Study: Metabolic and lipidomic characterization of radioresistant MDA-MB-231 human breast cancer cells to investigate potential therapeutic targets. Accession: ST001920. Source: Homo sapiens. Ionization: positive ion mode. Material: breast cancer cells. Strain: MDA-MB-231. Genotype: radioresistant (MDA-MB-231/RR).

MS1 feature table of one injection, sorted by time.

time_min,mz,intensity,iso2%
1.94,537.0,1.9e4,-
1.94,576.1,1.9e4,-
1.94,797.1,1.8e4,-
1.94,687.4,1.6e4,-
1.95,818.1,3.1e4,-
1.95,585.1,2.7e4,-
1.95,563.5,2.7e4,-
1.95,1072.9,1.9e4,-
1.95,1016.3,1.8e4,-
1.95,762.8,2.8e4,-
1.95,757.7,1.9e4,-
1.95,610.3,2.8e4,-
1.95,579.4,1.8e4,-
1.95,1037.4,2.3e4,-
1.95,822.7,2.2e4,-
1.95,523.0,1.9e4,-
1.95,1054.2,1.7e4,-
1.95,804.8,3.0e4,-
1.95,608.9,2.6e4,-
1.95,1043.6,2.2e4,-
1.95,809.6,1.9e4,-
1.95,622.2,1.7e4,-
1.96,609.6,2.0e4,-
1.96,766.4,1.9e4,-
1.96,855.7,1.7e4,-
1.96,1053.8,1.7e4,-
1.96,763.4,1.6e4,-
1.96,531.9,2.4e4,-
1.96,616.4,1.7e4,-
1.96,820.2,3.0e4,-
1.96,773.4,1.9e4,-
1.96,745.4,1.8e4,-
1.96,507.3,3.0e4,-
1.96,721.5,2.4e4,-
1.96,823.0,2.3e4,-
1.96,680.3,1.8e4,-
1.96,810.8,1.8e4,-
1.96,599.0,1.7e4,-
1.96,608.1,1.9e4,-
1.97,847.8,1.8e4,-
